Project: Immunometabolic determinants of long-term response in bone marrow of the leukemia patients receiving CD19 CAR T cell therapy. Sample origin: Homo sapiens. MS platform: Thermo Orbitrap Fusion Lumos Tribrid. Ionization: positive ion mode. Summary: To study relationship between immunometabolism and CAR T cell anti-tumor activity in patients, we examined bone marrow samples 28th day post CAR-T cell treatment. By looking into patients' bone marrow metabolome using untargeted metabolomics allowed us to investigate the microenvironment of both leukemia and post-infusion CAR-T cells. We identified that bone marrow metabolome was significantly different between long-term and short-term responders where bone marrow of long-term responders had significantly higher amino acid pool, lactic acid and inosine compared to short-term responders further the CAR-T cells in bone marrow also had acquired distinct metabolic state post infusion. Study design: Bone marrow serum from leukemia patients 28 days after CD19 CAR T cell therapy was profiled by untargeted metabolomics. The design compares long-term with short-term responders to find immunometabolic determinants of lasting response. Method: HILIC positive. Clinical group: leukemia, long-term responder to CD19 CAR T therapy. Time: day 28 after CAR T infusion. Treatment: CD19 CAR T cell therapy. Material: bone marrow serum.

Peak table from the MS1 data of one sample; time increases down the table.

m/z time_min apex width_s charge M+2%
130.0499 9.17 1.2e6 8 - -
191.0663 9.17 1.1e6 3 1 -
305.1458 9.17 3.6e5 2 - -
320.0831 9.18 7.0e5 3 - -
253.0796 9.18 2.2e5 4 - -
213.0870 9.18 1.7e5 2 - -
235.0927 9.19 1.1e6 2 - -
445.2519 9.19 5.2e5 3 1 -
339.0792 9.20 6.6e5 3 1 -
217.0821 9.20 2.0e5 3 - -
200.0406 9.21 3.4e5 4 - -
228.1959 9.21 2.9e5 22 - -
144.1132 9.21 2.9e5 5 - -
288.2535 9.21 2.6e5 18 - -
140.0019 9.22 1.2e6 8 - -
319.1250 9.22 4.8e5 2 - -
733.3312 9.22 4.7e5 2 2 -
341.1068 9.22 3.5e5 3 - -
335.0739 9.22 2.8e5 2 - -
318.1298 9.22 2.3e5 4 - -
284.0855 9.22 1.8e5 3 - -
317.1821 9.23 1.2e6 2 - -
246.1450 9.23 1.0e6 3 1 -
262.1035 9.23 4.6e5 4 - -
244.1657 9.23 2.0e5 6 - -
161.0380 9.23 1.7e5 6 - -
191.1390 9.24 8.2e5 3 - -
304.0399 9.24 6.7e5 2 - -
221.0770 9.24 4.2e5 3 - -
140.0019 9.25 1.1e6 6 - -
108.0556 9.25 5.2e5 3 - -
219.0829 9.25 5.0e5 2 - -
179.0904 9.25 4.0e5 2 - -
386.1082 9.25 3.5e5 2 - -
70.0648 9.25 2.1e5 2 - -
295.0780 9.25 2.0e5 2 - -
273.0871 9.25 1.7e5 4 - -
127.0978 9.26 1.9e6 2 1 -
158.0924 9.26 1.5e6 3 1 -
447.1982 9.26 5.2e5 2 - -
295.0685 9.26 3.1e5 2 - -
232.1293 9.26 3.0e5 3 - -
157.1084 9.26 1.9e5 3 - -
145.1086 9.26 1.9e5 6 - -
114.1025 9.26 1.8e5 4 - -
117.1022 9.27 1.7e6 2 1 -
574.2940 9.27 1.7e6 3 1 -
129.1022 9.27 1.0e6 2 1 43
322.0769 9.27 7.7e5 3 - -
102.0913 9.27 6.9e5 3 - -
303.1666 9.27 4.1e5 3 - -
112.0869 9.27 3.7e5 5 - -
99.0916 9.28 1.0e6 2 1 -
148.1098 9.28 6.3e5 2 - -
124.0869 9.28 4.3e5 5 - -
511.1349 9.28 3.5e5 2 - -
419.1918 9.28 3.4e5 4 - -
112.0757 9.28 3.3e5 6 - -
237.0363 9.28 2.3e5 4 - -
131.0832 9.28 1.7e5 3 - -
101.1073 9.28 1.6e5 7 - -
489.1529 9.29 1.5e6 3 1 8
391.1858 9.29 1.4e6 2 1 -
267.0622 9.29 6.9e5 6 - -
146.0926 9.29 3.9e5 5 - -
293.2186 9.29 3.5e5 4 - -
587.1205 9.29 3.4e5 3 - -
126.0913 9.29 2.0e5 21 - -
258.1101 9.29 1.7e5 4 - -
111.0553 9.30 1.4e6 5 - -
245.0805 9.30 6.7e5 3 - -
133.0277 9.30 5.5e5 2 - -
125.1073 9.30 5.4e5 9 - -
100.0757 9.30 3.8e5 6 - -
365.0293 9.30 3.6e5 4 - -
162.1125 9.30 3.6e5 20 - -
174.0875 9.30 3.0e5 4 - -
285.1194 9.30 2.7e5 3 - -
343.0474 9.30 2.6e5 2 - -
191.0662 9.30 2.3e5 2 - -
117.0735 9.30 2.1e5 3 - -
157.0608 9.30 1.6e5 5 - -
85.0648 9.31 7.1e5 6 - -
118.0862 9.31 6.6e5 9 - -
277.1030 9.31 5.3e5 2 - -
475.1372 9.31 4.1e5 2 - -
128.0707 9.31 2.9e5 4 - -
82.0651 9.31 1.8e5 6 - -
242.6420 9.31 1.8e5 2 - -
218.9747 9.31 1.6e5 4 - -
147.1188 9.32 6.5e5 6 - -
377.1693 9.32 5.3e5 4 1 -
253.0467 9.32 2.3e5 5 - -
497.1194 9.32 2.2e5 4 - -
363.1544 9.32 1.7e5 4 - -
134.1004 9.33 1.8e6 2 1 -
147.1199 9.33 4.2e5 5 - -
147.1167 9.33 4.1e5 6 - -
130.0912 9.33 3.0e5 6 - -
279.2027 9.33 2.8e5 5 - -
148.1097 9.33 2.8e5 2 - -
80.0494 9.33 2.4e5 10 - -
147.1223 9.33 1.9e5 6 - -
130.0920 9.33 1.8e5 5 - -
169.0947 9.34 1.3e6 8 1 -
70.0651 9.34 1.2e6 4 1 -
118.0862 9.34 6.2e5 28 1 -
205.1547 9.34 4.8e5 8 - -
97.0760 9.34 3.7e5 22 - -
175.1293 9.34 3.4e5 4 - -
271.1038 9.34 2.6e5 4 - -
289.0443 9.34 2.1e5 5 - -
335.1226 9.34 1.9e5 5 - -
72.0807 9.35 4.5e5 6 - -
255.0469 9.35 4.4e5 5 - -
197.1009 9.35 3.1e5 6 - -
85.0760 9.35 2.6e5 9 - -
265.1871 9.35 2.2e5 4 - -
358.1020 9.35 2.0e5 6 - -
263.0875 9.35 1.7e5 2 - -
178.2878 9.35 1.7e5 11 - -
277.0288 9.36 1.9e5 5 - -
320.1089 9.36 1.7e5 2 - -
106.0862 9.37 6.5e5 19 - -
155.0792 9.37 3.7e5 6 - -
191.0767 9.37 3.4e5 5 - -
88.0757 9.37 3.1e5 22 - -
177.0610 9.37 2.1e5 5 - -
80.1310 9.38 8.1e5 12 - -
125.1073 9.38 6.1e5 3 - -
126.1365 9.39 1.3e6 9 - -
355.0741 9.39 6.8e5 3 - -
298.1376 9.39 5.0e5 2 - -
249.0720 9.39 3.1e5 2 - -
377.0560 9.39 2.3e5 2 - -
140.0019 9.40 1.5e6 4 - -
83.0604 9.40 9.0e5 13 - -
104.9923 9.40 6.3e5 5 - -
178.0587 9.40 6.2e5 6 - -
139.9879 9.40 5.7e5 15 - -
290.1463 9.40 3.9e5 3 - -
326.1823 9.40 2.8e5 3 - -
468.1219 9.40 2.5e5 3 - -
283.0599 9.40 1.9e5 4 - -
142.9386 9.40 1.8e5 11 - -
411.1005 9.40 1.6e5 3 - -
232.1406 9.41 8.6e5 3 - -
262.1400 9.41 6.6e5 3 1 -
284.1217 9.41 2.2e5 3 - -
175.0535 9.41 2.1e5 23 - -
362.1308 9.41 2.1e5 2 - -
111.0553 9.42 1.1e6 13 - -
342.0166 9.42 6.9e5 4 - -
124.0869 9.42 5.1e5 6 1 -
275.1716 9.42 4.0e5 3 - -
184.0734 9.42 3.2e5 13 - -
156.0822 9.42 2.7e5 10 - -
288.1669 9.42 1.9e5 8 - -
204.1343 9.43 2.2e5 4 - -
163.1077 9.44 3.9e5 5 - -
151.9834 9.45 2.0e5 4 - -
284.9952 9.46 1.1e6 7 1 12
306.9772 9.46 2.1e5 13 - -
320.0048 9.46 1.6e5 6 - -
441.1108 9.46 1.6e5 2 - -
156.0837 9.47 2.0e5 7 - -
186.0986 9.48 3.1e5 7 - -
414.0378 9.49 3.8e5 3 - -
399.1447 9.49 2.6e5 7 - -
83.0604 9.51 8.0e5 3 - -
125.1073 9.51 6.8e5 6 1 -
124.0869 9.51 4.6e5 10 - -
471.0589 9.51 4.1e5 3 - -
352.0633 9.51 1.7e5 3 - -
74.0964 9.52 7.8e5 20 1 -
484.1163 9.52 6.5e5 3 1 -
506.0982 9.53 2.0e5 2 - -
309.1660 9.55 6.2e5 5 1 -
126.1365 9.56 1.2e6 25 - -
80.1310 9.56 8.4e5 16 - -
81.0447 9.56 2.7e5 15 - -
80.1309 9.58 7.8e5 3 - -
186.9953 9.58 2.7e5 15 - -
142.9481 9.59 3.5e5 8 - -
200.0407 9.59 2.0e5 12 - -
104.9923 9.60 7.4e5 15 - -
325.1607 9.61 7.6e5 4 1 -
125.1073 9.61 7.0e5 11 - -
194.1175 9.61 2.7e5 26 - -
122.0812 9.61 2.4e5 25 - -
347.1427 9.61 2.3e5 4 - -
198.9512 9.61 1.8e5 15 - -
139.9879 9.62 6.7e5 16 - -
124.0869 9.62 4.2e5 5 - -
236.9983 9.62 1.6e5 14 - -
280.9543 9.63 2.5e5 13 - -
180.9785 9.64 4.1e5 14 - -
262.9817 9.64 2.4e5 11 - -
142.9481 9.65 3.9e5 7 - -
241.0243 9.65 2.6e5 15 - -
